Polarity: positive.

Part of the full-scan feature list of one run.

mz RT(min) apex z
310.733 16.06 3.3e2 -
310.814 16.06 2.6e2 -
619.601 16.07 2.5e2 -
440.359 16.07 2.3e2 -
293.280 16.07 2.2e2 1
620.601 16.07 2.1e2 -
468.400 16.07 1.8e2 -
532.444 16.08 2.0e2 -
600.502 16.08 1.8e2 -
563.493 16.08 1.8e2 -
447.359 16.11 1.7e2 -
489.398 16.12 1.8e2 -
531.416 16.13 3.8e2 -
465.398 16.13 1.7e2 -
564.536 16.13 2.0e2 -
573.465 16.13 1.7e2 -
529.430 16.14 2.0e2 -
578.552 16.14 1.9e2 -
523.463 16.16 1.8e2 -
524.494 16.16 1.8e2 -
562.513 16.17 1.7e2 -
445.327 16.18 1.9e2 -
600.498 16.18 1.7e2 -
529.422 16.18 1.8e2 -
454.381 16.19 1.9e2 -
536.498 16.19 1.8e2 -
573.469 16.19 1.7e2 -
475.391 16.19 1.7e2 -
580.567 16.19 1.7e2 -
336.318 16.21 1.1e3 -
337.326 16.21 3.5e2 1
489.404 16.21 1.7e2 -
319.295 16.22 2.6e2 1
538.512 16.26 1.7e2 -
503.419 16.26 1.7e2 -
517.433 16.27 1.6e2 -
482.417 16.28 2.1e2 -
465.404 16.28 1.7e2 -
562.517 16.28 1.6e2 -
566.547 16.29 1.6e2 1
628.192 16.30 2.6e2 -
629.193 16.30 1.8e2 1
435.362 16.30 1.6e2 -
614.489 16.31 1.8e2 -
564.537 16.31 1.7e2 -
552.529 16.31 1.7e2 -
535.466 16.33 1.8e2 -
517.437 16.35 1.8e2 1
607.287 16.36 1.1e3 1
606.280 16.36 3.8e2 -
484.382 16.36 2.7e2 -
572.455 16.36 2.2e2 -
454.379 16.37 2.0e2 -
489.398 16.37 1.8e2 -
440.357 16.38 2.4e2 -
465.401 16.39 1.8e2 -
468.400 16.40 1.8e2 -
550.515 16.40 1.8e2 -
526.428 16.41 2.0e2 -
552.528 16.41 1.7e2 -
600.490 16.41 1.6e2 -
479.419 16.43 1.8e2 -
547.461 16.46 1.7e2 -
524.492 16.46 1.6e2 -
832.633 16.46 2.4e2 1
529.429 16.48 1.9e2 -
489.396 16.48 1.7e2 -
788.606 16.49 3.0e2 1
482.412 16.49 2.0e2 -
615.498 16.49 1.7e2 -
465.394 16.50 1.8e2 -
545.456 16.50 1.7e2 -
561.465 16.51 1.7e2 -
379.298 16.51 1.6e2 -
593.520 16.52 1.8e2 -
744.578 16.53 3.7e2 1
572.451 16.55 2.0e2 -
700.556 16.56 4.2e2 1
565.493 16.56 1.7e2 -
447.321 16.57 3.8e2 -
401.284 16.57 1.9e2 -
571.458 16.57 1.6e2 -
657.534 16.57 2.4e2 -
454.377 16.57 1.8e2 -
592.560 16.57 1.7e2 -
101.069 16.59 4.4e2 -
658.518 16.59 2.0e2 -
656.530 16.61 4.3e2 -
575.473 16.61 1.9e2 -
617.472 16.62 1.7e2 -
612.502 16.62 4.1e2 1
523.461 16.63 1.7e2 -
568.477 16.66 3.5e2 1
529.420 16.66 2.6e2 -
524.459 16.67 3.4e2 -
538.488 16.67 2.3e2 -
614.494 16.67 2.2e2 -
525.463 16.67 1.9e2 -
480.423 16.68 2.0e2 -
494.443 16.68 1.7e2 -
